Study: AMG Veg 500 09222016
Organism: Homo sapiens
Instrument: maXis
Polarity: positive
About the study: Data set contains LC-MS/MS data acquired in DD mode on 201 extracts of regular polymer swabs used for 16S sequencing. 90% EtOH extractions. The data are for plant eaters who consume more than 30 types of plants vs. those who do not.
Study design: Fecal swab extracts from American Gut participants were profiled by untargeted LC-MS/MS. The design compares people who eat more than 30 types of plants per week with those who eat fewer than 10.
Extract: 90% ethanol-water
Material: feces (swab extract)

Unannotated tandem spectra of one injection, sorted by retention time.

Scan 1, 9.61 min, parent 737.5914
{"ions": [[227.1976,0.7],[256.9528,0.5],[283.2602,1.2],[284.2668,0.7],[600.3948,0.5],[735.4513,1.9],[735.5141,0.6],[735.5689,0.6],[737.5889,100.0]]}

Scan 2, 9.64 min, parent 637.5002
{"ions": [[112.1201,1.4],[173.1002,1.7],[228.1984,1.1],[283.2614,1.3],[284.2875,2.5],[312.2954,1.4],[357.2795,1.4],[634.5894,1.1],[634.6230,1.7],[637.5019,100.0]]}

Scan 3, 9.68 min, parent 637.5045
{"ions": [[75.0445,2.1],[133.0862,1.8],[134.9596,2.1],[217.1577,2.0],[227.2046,2.3],[268.3025,2.0],[309.2809,3.0],[311.2934,6.3],[620.6075,1.8],[637.5012,100.0]]}

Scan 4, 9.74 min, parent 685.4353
{"ions": [[121.1024,3.2],[219.1208,3.1],[282.2784,2.7],[311.2991,2.5],[364.1757,2.3],[365.1761,2.5],[419.2581,3.1],[553.3176,2.6],[682.5443,4.0],[685.4371,100.0]]}

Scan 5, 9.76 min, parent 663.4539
{"ions": [[251.0471,27.6],[327.0782,46.1],[383.1408,43.3],[439.2053,100.0],[440.2106,23.8],[495.2671,77.3],[496.2728,36.4],[551.3242,13.7],[607.3958,68.3],[663.4559,72.6]]}

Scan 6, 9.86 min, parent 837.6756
{"ions": [[163.9685,2.7],[227.1995,4.1],[255.2306,21.3],[256.2354,8.2],[283.2617,30.3],[284.2723,4.6],[311.2928,8.9],[586.3940,2.9],[703.2377,2.4],[837.6793,100.0]]}

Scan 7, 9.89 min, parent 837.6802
{"ions": [[82.0729,1.6],[227.1989,26.2],[228.2005,2.2],[255.2324,20.9],[256.2354,3.4],[283.2639,28.2],[284.2694,4.1],[311.2955,27.3],[312.2943,4.0],[837.6811,100.0]]}

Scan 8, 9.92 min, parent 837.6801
{"ions": [[227.2010,7.0],[255.2322,7.0],[256.2353,1.7],[283.2643,3.3],[284.2654,2.6],[311.2939,13.2],[312.2974,4.9],[313.2976,1.1],[833.7278,1.3],[837.6819,100.0]]}

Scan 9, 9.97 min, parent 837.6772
{"ions": [[227.1998,3.2],[228.2006,0.8],[255.2301,3.4],[283.2613,2.5],[284.2636,0.6],[311.2950,5.6],[312.2968,2.0],[313.2964,1.1],[833.7167,0.9],[837.6771,100.0]]}

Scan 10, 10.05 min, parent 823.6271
{"ions": [[255.2339,3.4],[256.2361,3.0],[309.2785,2.8],[310.2854,2.2],[513.3417,1.9],[541.3700,2.6],[819.6703,3.4],[820.6920,3.5],[821.6891,2.5],[823.6275,100.0]]}

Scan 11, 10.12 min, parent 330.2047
{"ions": [[124.0856,87.9],[165.1140,54.9],[190.9262,32.2],[207.1169,100.0],[208.1150,21.0],[212.8792,25.4],[217.1507,23.2],[230.1371,29.0],[308.9031,23.7],[322.9145,30.3]]}

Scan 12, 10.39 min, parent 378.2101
{"ions": [[191.0030,10.3],[333.1698,9.0],[335.1670,54.1],[336.1703,15.0],[336.8058,8.8],[337.1800,22.3],[353.1713,14.8],[353.2070,9.5],[355.1934,100.0],[356.1957,29.0]]}

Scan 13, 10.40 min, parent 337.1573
{"ions": [[226.8946,26.9],[269.0860,25.6],[271.1023,25.3],[273.1232,26.9],[289.8783,54.8],[291.1248,100.0],[309.1360,97.4],[314.1406,90.4],[314.8515,28.5],[335.1668,87.5]]}

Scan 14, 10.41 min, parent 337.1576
{"ions": [[271.0985,24.5],[289.1310,18.8],[291.1264,96.5],[291.8739,28.3],[309.1358,85.3],[314.1396,100.0],[315.1388,22.7],[326.8164,19.7],[332.8642,19.4],[335.1670,86.0]]}

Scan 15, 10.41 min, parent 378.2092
{"ions": [[291.1288,14.6],[313.1498,10.1],[314.1419,27.3],[335.1638,58.8],[336.1709,12.4],[337.1835,36.2],[351.1672,13.1],[353.1689,16.1],[355.1927,100.0],[356.2001,21.3]]}

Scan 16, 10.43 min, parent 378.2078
{"ions": [[314.1448,10.9],[314.8539,14.1],[332.8663,11.2],[333.1578,13.2],[335.1660,54.4],[337.1826,15.8],[353.1903,28.5],[354.8099,10.7],[355.1926,100.0],[356.1933,21.7]]}

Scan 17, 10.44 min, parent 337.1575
{"ions": [[141.0006,28.3],[226.8895,24.6],[271.0956,38.7],[273.1164,29.1],[289.8782,32.4],[291.1264,100.0],[309.1312,83.1],[314.1407,67.3],[332.1527,30.9],[335.1630,41.8]]}

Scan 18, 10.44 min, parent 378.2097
{"ions": [[179.0511,11.4],[314.1418,19.3],[314.8558,29.4],[333.1566,15.1],[335.1649,49.3],[336.8018,15.6],[337.1790,21.0],[353.1773,20.1],[355.1917,100.0],[356.1949,23.1]]}

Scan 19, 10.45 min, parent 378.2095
{"ions": [[314.1379,8.9],[314.8533,8.8],[332.8651,9.3],[335.1657,60.7],[336.1714,11.8],[337.1838,15.1],[353.1857,20.8],[355.1930,100.0],[356.1952,30.2],[375.2191,9.1]]}

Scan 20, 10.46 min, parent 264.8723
{"ions": [[154.9901,11.1],[190.8713,24.6],[198.9002,20.8],[208.8855,15.2],[215.8995,20.0],[220.8844,10.9],[226.8942,100.0],[239.8515,14.7],[254.8865,17.7],[264.8745,13.2]]}

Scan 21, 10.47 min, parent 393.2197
{"ions": [[149.0210,13.9],[167.0205,14.0],[226.8889,19.3],[307.1363,15.6],[325.1468,12.5],[327.1710,13.6],[329.1738,20.0],[347.1845,100.0],[348.1927,17.9],[365.1926,16.9]]}

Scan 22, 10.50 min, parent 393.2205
{"ions": [[165.0370,24.5],[307.1379,22.2],[325.1501,22.4],[327.1685,31.1],[329.1799,31.6],[347.1852,100.0],[348.1906,30.3],[348.8800,31.9],[349.1922,19.3],[365.1956,20.9]]}

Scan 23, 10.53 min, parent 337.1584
{"ions": [[138.9850,19.2],[142.9816,18.2],[153.0306,14.2],[269.8533,13.2],[291.1258,89.3],[309.1363,64.9],[314.1425,20.4],[316.1369,13.4],[332.1553,28.4],[335.1672,100.0]]}

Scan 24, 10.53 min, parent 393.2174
{"ions": [[144.9925,11.6],[160.9899,12.6],[226.8939,21.7],[270.0952,12.2],[327.1645,12.6],[329.1770,59.2],[336.1748,12.6],[347.1886,100.0],[365.1958,26.9],[366.2008,22.3]]}

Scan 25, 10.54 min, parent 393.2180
{"ions": [[141.0026,23.2],[149.0212,22.0],[253.0482,16.5],[254.8876,21.3],[309.1577,17.2],[325.1470,26.1],[327.1618,49.3],[329.1774,51.4],[347.1836,100.0],[365.1991,51.7]]}

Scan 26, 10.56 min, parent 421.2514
{"ions": [[200.7849,20.0],[201.0202,22.9],[227.2063,24.6],[338.1902,30.4],[355.1969,89.2],[357.2122,28.3],[375.2203,100.0],[376.2266,47.9],[393.2303,54.6],[418.7916,21.7]]}

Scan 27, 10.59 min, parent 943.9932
{"ions": [[190.8707,9.6],[206.0580,9.9],[220.9024,9.4],[247.9202,9.4],[366.7247,9.9],[499.1252,11.1],[599.6815,9.9],[697.1283,10.2],[812.2068,14.0],[943.9843,100.0]]}

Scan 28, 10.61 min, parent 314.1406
{"ions": [[163.1163,20.6],[174.9041,30.9],[179.0480,20.6],[180.0143,22.5],[220.9045,25.5],[225.0419,31.4],[229.0522,20.6],[266.9099,100.0],[291.1292,27.0],[309.1337,46.6]]}

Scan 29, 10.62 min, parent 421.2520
{"ions": [[190.0110,10.4],[281.0999,9.8],[335.1665,10.0],[337.1846,12.8],[350.1473,10.8],[355.1918,56.1],[357.2072,35.6],[375.2198,100.0],[391.2327,11.2],[393.2329,23.4]]}

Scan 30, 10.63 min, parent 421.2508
{"ions": [[208.8821,20.0],[285.1193,20.3],[334.1605,17.6],[335.1654,54.9],[355.1971,59.1],[356.1945,24.2],[357.2140,42.4],[375.2188,100.0],[376.2228,23.6],[394.2339,21.8]]}

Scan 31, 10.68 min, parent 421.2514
{"ions": [[179.0500,20.7],[180.0544,19.8],[331.2161,17.4],[337.1816,19.2],[339.1978,24.2],[355.1925,100.0],[356.1914,26.9],[357.2054,38.4],[375.2187,84.4],[393.2252,21.5]]}

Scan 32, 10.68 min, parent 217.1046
{"ions": [[131.9765,34.0],[147.9699,14.9],[174.9779,11.7],[193.9346,11.0],[193.9804,11.3],[194.9994,17.0],[210.8842,10.6],[211.2036,11.3],[213.8862,13.8],[217.1039,100.0]]}

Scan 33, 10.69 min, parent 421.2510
{"ions": [[165.0343,14.6],[269.0786,14.9],[335.1603,28.6],[353.1733,22.6],[355.1982,41.9],[356.1791,14.4],[357.2131,33.0],[373.2284,18.8],[375.2177,100.0],[394.2287,17.4]]}

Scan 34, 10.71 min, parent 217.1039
{"ions": [[109.0967,17.7],[111.9701,11.8],[114.0624,18.1],[131.9752,45.4],[135.9195,13.9],[177.9855,17.2],[202.9969,13.9],[213.0237,22.3],[213.9143,18.5],[217.1053,100.0]]}

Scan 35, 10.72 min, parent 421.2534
{"ions": [[227.1921,29.4],[331.2161,25.2],[335.1658,26.0],[337.1854,29.0],[355.1886,100.0],[356.1826,25.2],[357.2047,64.3],[375.2155,94.5],[376.2189,36.5],[393.2347,69.7]]}

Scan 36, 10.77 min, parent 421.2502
{"ions": [[325.1556,37.9],[333.1481,29.2],[335.1598,41.5],[353.1846,34.0],[355.1925,69.6],[356.2006,34.8],[357.2026,34.4],[375.2191,100.0],[376.2191,48.2],[393.2338,63.6]]}

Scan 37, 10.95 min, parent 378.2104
{"ions": [[223.0438,6.6],[314.1406,15.2],[314.8495,8.1],[335.1674,47.2],[336.1677,13.4],[337.1761,13.4],[338.1928,6.1],[353.1843,13.0],[355.1935,100.0],[356.1956,23.5]]}

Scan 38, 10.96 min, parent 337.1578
{"ions": [[134.9888,28.8],[138.9824,20.0],[144.9964,25.0],[152.9959,20.6],[271.1010,31.9],[274.8652,19.1],[291.1174,21.9],[309.1349,100.0],[314.1417,92.5],[335.1682,68.8]]}

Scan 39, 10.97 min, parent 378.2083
{"ions": [[152.9998,7.1],[165.0357,5.7],[314.1432,8.7],[331.2183,5.5],[335.1665,29.6],[337.1820,15.7],[353.1772,9.2],[355.1928,100.0],[356.2007,26.3],[375.2225,5.4]]}

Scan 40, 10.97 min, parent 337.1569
{"ions": [[140.9966,18.9],[151.0228,15.4],[166.9735,19.4],[269.0857,21.7],[291.1242,100.0],[291.8654,16.7],[309.1342,56.5],[310.1374,24.2],[314.1397,31.6],[335.1670,85.4]]}

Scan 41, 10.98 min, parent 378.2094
{"ions": [[140.9983,14.5],[175.0061,14.1],[314.8590,14.9],[335.1673,64.6],[336.1677,16.1],[337.1763,20.5],[353.1746,15.1],[353.2008,14.0],[355.1936,100.0],[356.1918,20.3]]}

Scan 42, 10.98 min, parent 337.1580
{"ions": [[138.9792,35.8],[142.9817,22.5],[174.9895,23.5],[189.0027,22.8],[269.0862,25.3],[291.1252,100.0],[309.1382,34.9],[312.1425,21.0],[314.1379,48.5],[335.1639,78.4]]}

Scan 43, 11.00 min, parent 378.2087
{"ions": [[179.0149,10.6],[314.1445,21.0],[331.1463,11.8],[333.1586,25.4],[335.1688,88.9],[337.1830,24.0],[353.1855,33.7],[354.1805,14.3],[355.1943,100.0],[356.1964,20.4]]}

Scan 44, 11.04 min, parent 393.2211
{"ions": [[113.9649,19.9],[149.0197,35.2],[165.0405,16.6],[309.1569,15.6],[327.1621,25.8],[329.1807,40.3],[346.1913,14.5],[347.1870,100.0],[365.1967,42.6],[366.1980,27.3]]}

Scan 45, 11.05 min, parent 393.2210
{"ions": [[149.0237,25.2],[187.0095,13.1],[325.1416,16.0],[327.1621,20.2],[329.1783,31.0],[338.8416,11.6],[347.1888,100.0],[348.1941,32.9],[365.2037,35.0],[367.2024,12.8]]}

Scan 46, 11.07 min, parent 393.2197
{"ions": [[142.0038,20.1],[149.0235,21.7],[325.1587,15.9],[329.1784,30.0],[345.1858,15.7],[347.1897,100.0],[348.1884,41.0],[365.1934,41.0],[366.2018,23.2],[389.2456,16.2]]}

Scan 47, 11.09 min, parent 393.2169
{"ions": [[138.9825,23.1],[205.0682,24.9],[227.2038,39.2],[327.1560,34.1],[327.1823,22.3],[329.1780,33.0],[345.1881,39.9],[347.1919,100.0],[348.1731,24.5],[365.1973,85.4]]}

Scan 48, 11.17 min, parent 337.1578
{"ions": [[165.0362,19.0],[191.0269,18.2],[199.0639,21.6],[211.9782,22.7],[291.1273,55.4],[296.1284,20.1],[309.1314,100.0],[314.1436,79.5],[316.1445,20.4],[335.1663,74.0]]}

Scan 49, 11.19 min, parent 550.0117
{"ions": [[115.9620,60.7],[133.9689,100.0],[151.9798,22.6],[247.9340,25.0],[321.9265,18.1],[340.3401,18.4],[471.5016,17.7],[518.5038,19.1],[526.9945,59.4],[528.0018,25.7]]}

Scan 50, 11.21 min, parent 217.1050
{"ions": [[84.0880,11.4],[112.9531,9.9],[132.9582,9.7],[147.9697,18.5],[157.0609,9.7],[159.0898,9.9],[173.0809,11.1],[188.0191,11.6],[210.0413,14.8],[217.1038,100.0]]}

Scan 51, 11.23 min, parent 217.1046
{"ions": [[100.9427,10.5],[123.0798,9.5],[131.9760,11.8],[133.9302,10.5],[151.9347,8.2],[154.0012,10.3],[174.9796,10.8],[195.1378,9.5],[198.1810,9.5],[217.1073,100.0]]}

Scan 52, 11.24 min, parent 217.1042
{"ions": [[133.9239,7.4],[149.0239,8.2],[151.9336,17.4],[151.9837,8.5],[154.9906,7.6],[166.0755,8.7],[173.9955,11.7],[193.0314,6.9],[212.9385,6.9],[217.1046,100.0]]}

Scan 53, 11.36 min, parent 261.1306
{"ions": [[133.0611,13.1],[134.9736,8.8],[136.9446,7.0],[176.9789,8.6],[189.9309,7.2],[191.0177,9.1],[199.1356,7.8],[219.9665,9.4],[234.1329,9.4],[261.1323,100.0]]}

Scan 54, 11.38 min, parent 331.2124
{"ions": [[97.0622,65.5],[121.9927,100.0],[149.0956,70.9],[189.8745,69.1],[207.1180,98.2],[261.1583,72.7],[274.1201,65.5],[307.0353,65.5],[326.8420,90.9],[329.1974,85.4]]}

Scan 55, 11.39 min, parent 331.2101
{"ions": [[149.1353,7.9],[182.9373,11.9],[183.1850,7.5],[207.1246,9.8],[233.1745,7.5],[297.1534,7.7],[307.1687,8.1],[308.8978,13.6],[329.1950,16.9],[331.2096,100.0]]}

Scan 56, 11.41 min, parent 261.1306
{"ions": [[81.0716,9.5],[138.9891,9.5],[148.0390,11.9],[158.0366,11.1],[170.0389,10.8],[183.9673,13.2],[197.9929,11.6],[220.9628,10.8],[229.0296,10.0],[261.1312,100.0]]}

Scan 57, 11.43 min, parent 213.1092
{"ions": [[98.9734,12.1],[113.9637,9.2],[149.9364,22.5],[155.9738,26.2],[167.9522,22.1],[195.1203,19.2],[195.1434,15.8],[208.9410,18.3],[213.1081,100.0]]}

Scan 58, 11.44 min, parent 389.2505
{"ions": [[144.9679,8.4],[147.0642,8.4],[147.1180,8.0],[149.0202,15.0],[175.0114,9.2],[177.0197,8.8],[230.0457,8.2],[246.8587,9.8],[387.2363,11.1],[389.2523,100.0]]}

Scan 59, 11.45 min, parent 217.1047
{"ions": [[108.9128,6.7],[115.0846,7.8],[133.9276,21.2],[151.9346,8.3],[155.0659,7.3],[161.9414,8.0],[167.1754,6.2],[184.9562,8.0],[207.9975,8.3],[217.1034,100.0]]}

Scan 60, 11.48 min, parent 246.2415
{"ions": [[124.0884,19.2],[139.9890,10.5],[148.0823,8.7],[148.9751,8.7],[153.0364,9.5],[205.1655,8.9],[227.1832,8.7],[228.2299,10.3],[231.1875,11.6],[246.2413,100.0]]}

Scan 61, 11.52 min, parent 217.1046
{"ions": [[139.9913,9.6],[151.9391,2.7],[153.9338,6.0],[211.9977,2.4],[217.1026,100.0]]}

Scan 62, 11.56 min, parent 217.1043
{"ions": [[85.0066,14.4],[151.9287,6.0],[173.8715,9.1],[174.1851,12.1],[208.9787,15.4],[217.1021,100.0]]}

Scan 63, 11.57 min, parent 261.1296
{"ions": [[133.9813,12.3],[135.0929,10.6],[141.0699,8.7],[150.1334,5.3],[158.0742,10.6],[172.0802,6.7],[179.0961,7.3],[197.1093,9.2],[219.1741,13.4],[261.1311,100.0]]}

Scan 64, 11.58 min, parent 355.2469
{"ions": [[95.0866,12.0],[211.9502,11.6],[230.0658,11.6],[236.9980,13.0],[258.1672,15.8],[267.0454,16.8],[287.0233,13.4],[353.1568,18.2],[353.1946,24.7],[355.2456,100.0]]}

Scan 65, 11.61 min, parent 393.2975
{"ions": [[149.0213,32.7],[151.1400,9.6],[152.9906,8.8],[160.9882,9.0],[167.0382,14.3],[263.2821,8.4],[273.1906,10.6],[317.8232,7.6],[365.2014,8.6],[393.2958,100.0]]}

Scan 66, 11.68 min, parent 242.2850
{"ions": [[101.0611,8.8],[113.1299,8.3],[165.1659,10.3],[169.0943,6.5],[183.1030,7.8],[184.2077,10.1],[205.0612,10.9],[210.1332,8.0],[219.2017,10.6],[242.2848,100.0]]}

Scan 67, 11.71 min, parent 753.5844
{"ions": [[227.2044,2.2],[290.1338,2.4],[398.9656,2.2],[466.2903,2.7],[467.2956,2.3],[560.2918,2.1],[577.5048,2.5],[695.4203,2.6],[708.9222,2.4],[753.5854,100.0]]}

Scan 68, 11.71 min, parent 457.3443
{"ions": [[98.9848,5.8],[136.9295,6.5],[177.1226,5.8],[198.1503,5.5],[213.1853,5.9],[289.1488,12.5],[326.3024,5.2],[377.3126,6.2],[436.3364,7.3],[457.3433,100.0]]}

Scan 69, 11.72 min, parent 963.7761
{"ions": [[283.2629,92.4],[284.2664,22.4],[311.2943,100.0],[312.2971,18.8]]}

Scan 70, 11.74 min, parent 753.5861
{"ions": [[86.0948,2.4],[184.0716,3.1],[255.2310,3.2],[256.2339,3.6],[310.9218,1.7],[466.2957,2.6],[498.3490,1.6],[578.5178,2.1],[749.6275,1.7],[753.5868,100.0]]}

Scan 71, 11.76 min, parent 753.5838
{"ions": [[149.0999,1.2],[184.0764,2.6],[213.0797,1.2],[255.2336,1.2],[290.8706,1.2],[397.2259,1.2],[466.2902,1.9],[497.3364,1.6],[578.5138,1.6],[753.5852,100.0]]}

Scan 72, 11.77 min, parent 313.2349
{"ions": [[97.0990,21.4],[160.0886,16.2],[187.0972,12.8],[208.0329,11.3],[208.9295,14.3],[228.1757,15.0],[247.2485,15.8],[278.2234,13.2],[311.2897,25.6],[313.2355,100.0]]}

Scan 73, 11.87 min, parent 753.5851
{"ions": [[135.1190,0.9],[184.0715,1.6],[227.2040,1.0],[255.2316,0.9],[283.2647,1.4],[311.2928,1.7],[578.5225,0.8],[749.6188,0.9],[751.4821,1.0],[753.5850,100.0]]}

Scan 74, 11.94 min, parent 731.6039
{"ions": [[98.9816,8.0],[227.2007,82.9],[228.2046,15.6],[229.2066,4.9],[255.2325,96.5],[256.2370,15.4],[283.2638,79.0],[284.2665,13.3],[311.2939,100.0],[312.3003,12.1]]}

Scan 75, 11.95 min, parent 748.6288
{"ions": [[227.2005,77.6],[255.2317,57.8],[283.2643,59.3],[311.2942,100.0],[312.2994,13.4],[411.2705,16.1],[466.3027,14.6],[577.5234,10.2],[745.5955,11.4],[748.6302,60.3]]}

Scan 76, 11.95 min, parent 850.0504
{"ions": [[98.9860,14.3],[177.1157,12.7],[219.8391,12.5],[246.9186,17.6],[311.2999,12.7],[543.9654,16.4],[675.9855,31.6],[805.5330,13.2],[808.0083,100.0],[809.0036,18.2]]}

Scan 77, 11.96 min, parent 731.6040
{"ions": [[98.9809,7.2],[184.0752,11.3],[227.2008,100.0],[228.2048,14.2],[255.2323,71.9],[256.2396,6.4],[283.2650,97.9],[284.2678,8.9],[311.2947,99.0],[312.2971,21.6]]}

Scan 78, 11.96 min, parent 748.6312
{"ions": [[117.0892,13.2],[227.2013,81.0],[228.2047,14.2],[255.2309,62.7],[256.2327,16.0],[283.2620,57.9],[311.2930,100.0],[312.2945,17.1],[577.5341,16.9],[748.6265,42.7]]}

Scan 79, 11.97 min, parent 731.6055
{"ions": [[117.0956,4.6],[184.0726,11.3],[227.2006,94.3],[228.2025,11.0],[255.2311,71.8],[256.2372,14.3],[283.2641,65.1],[284.2670,16.7],[311.2940,100.0],[312.2973,20.9]]}

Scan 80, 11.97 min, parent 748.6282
{"ions": [[227.2007,100.0],[255.2309,87.2],[256.2342,18.5],[283.2610,73.5],[284.2691,15.7],[311.2937,99.4],[312.3001,32.2],[411.2612,22.6],[466.3162,15.0],[748.6288,76.7]]}

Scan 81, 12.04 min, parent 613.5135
{"ions": [[81.0680,4.0],[119.0830,5.7],[134.0942,5.5],[135.1185,4.4],[266.9968,5.0],[268.0427,3.8],[283.2598,8.1],[304.1852,4.1],[312.3024,5.1],[613.5192,100.0]]}

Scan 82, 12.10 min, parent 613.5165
{"ions": [[176.9915,3.9],[265.2549,5.3],[283.2613,5.2],[284.8239,5.7],[348.2549,3.9],[529.8428,3.6],[594.4447,4.1],[597.7438,5.4],[610.5610,3.9],[613.5180,100.0]]}

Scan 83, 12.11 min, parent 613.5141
{"ions": [[191.1774,2.2],[303.2266,4.1],[333.2869,2.5],[337.2571,2.6],[382.0877,2.8],[394.2804,2.4],[411.1364,2.3],[611.4175,2.3],[611.4686,3.7],[613.5164,100.0]]}

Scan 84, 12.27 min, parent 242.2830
{"ions": [[88.0361,7.5],[124.1128,6.4],[135.1203,8.4],[155.9714,9.9],[188.1701,6.4],[190.8748,6.8],[231.9010,10.6],[236.8805,13.0],[238.9216,6.8],[242.2835,100.0]]}

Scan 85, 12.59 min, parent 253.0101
{"ions": [[85.1023,13.9],[99.9852,32.2],[115.9649,72.2],[117.0828,17.4],[133.9718,100.0],[136.0051,22.9],[203.9766,15.4],[229.9534,17.7],[229.9952,46.4],[247.9664,66.1]]}

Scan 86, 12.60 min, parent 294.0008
{"ions": [[115.9623,100.0],[133.9705,65.6],[154.0275,19.1],[155.0200,21.4],[174.9977,19.8],[245.9655,22.1],[247.9700,69.8],[250.9735,21.0],[270.9829,37.4],[291.1320,17.6]]}

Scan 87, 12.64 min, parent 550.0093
{"ions": [[95.0098,25.6],[113.9603,21.7],[115.9580,100.0],[133.9696,80.3],[202.9591,26.8],[247.9356,31.1],[360.8347,22.4],[431.9468,37.4],[526.9849,50.4],[527.4896,49.6]]}

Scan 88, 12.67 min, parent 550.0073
{"ions": [[90.9457,29.7],[115.9587,69.1],[133.9676,100.0],[207.1628,24.2],[247.9327,29.7],[393.4720,37.9],[481.5002,22.3],[496.4832,25.0],[527.0179,24.6],[527.9967,43.8]]}

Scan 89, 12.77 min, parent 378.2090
{"ions": [[126.9802,14.5],[151.9959,11.0],[164.9962,12.5],[183.0162,13.9],[333.1712,13.9],[335.1663,20.1],[351.1636,11.0],[353.1789,29.6],[355.1941,100.0],[356.1950,18.6]]}

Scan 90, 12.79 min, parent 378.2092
{"ions": [[142.0087,18.0],[144.9944,16.8],[159.0099,15.2],[193.0293,16.8],[335.1640,33.4],[337.1859,21.8],[351.1721,17.5],[353.1831,21.8],[355.1932,100.0],[356.1971,27.0]]}

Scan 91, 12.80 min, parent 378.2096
{"ions": [[165.0002,21.7],[207.0817,21.7],[255.0676,20.4],[314.8552,44.9],[333.1718,23.9],[334.9013,25.2],[335.1650,58.0],[353.1796,61.5],[355.1955,100.0],[356.1895,20.7]]}

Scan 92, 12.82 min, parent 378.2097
{"ions": [[146.9891,15.2],[166.9804,11.0],[169.0197,11.7],[187.0057,15.4],[195.1795,12.7],[335.1655,24.8],[337.1862,17.7],[353.1747,17.1],[355.1967,100.0],[356.1964,31.5]]}

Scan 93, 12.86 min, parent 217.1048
{"ions": [[95.0841,8.2],[110.9106,9.8],[123.0174,10.6],[130.9681,8.0],[151.9402,8.2],[180.1234,14.6],[195.1084,10.1],[198.9794,10.1],[200.9732,11.4],[217.1058,100.0]]}

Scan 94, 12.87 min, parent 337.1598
{"ions": [[165.0395,26.3],[213.0592,18.1],[216.9005,20.7],[224.1268,19.8],[289.8782,18.1],[291.1267,23.7],[309.1269,29.3],[314.1409,42.2],[314.8491,29.7],[335.1667,100.0]]}

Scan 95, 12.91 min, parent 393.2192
{"ions": [[128.9991,17.0],[149.0282,17.0],[179.0554,27.5],[327.1620,27.5],[328.1709,18.4],[329.1767,20.4],[330.1868,17.0],[335.9949,17.0],[347.1895,100.0],[348.1858,20.8]]}

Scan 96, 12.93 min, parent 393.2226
{"ions": [[121.0285,19.7],[149.0237,50.2],[213.0187,28.9],[309.1117,19.3],[329.1815,20.5],[347.1904,100.0],[348.8905,19.3],[349.8985,20.5],[365.2069,42.2],[371.1885,26.5]]}

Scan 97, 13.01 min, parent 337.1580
{"ions": [[189.0364,27.3],[201.0213,24.9],[233.8372,22.4],[266.8602,24.1],[273.8700,23.3],[289.8737,28.6],[309.1380,53.5],[310.1457,38.8],[314.1406,71.8],[335.1707,100.0]]}

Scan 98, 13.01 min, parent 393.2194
{"ions": [[149.0268,29.3],[310.1539,14.7],[324.1376,16.7],[325.1491,23.0],[327.1609,27.7],[327.1829,22.7],[329.1748,27.3],[347.1901,100.0],[348.1870,16.0],[365.2008,48.3]]}

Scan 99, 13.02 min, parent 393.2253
{"ions": [[149.0243,50.7],[327.1775,26.3],[329.1841,100.0],[330.1847,14.5],[336.1794,17.2],[347.1901,97.1],[348.1905,25.7],[354.8421,16.9],[365.2016,67.0],[370.2134,27.9]]}
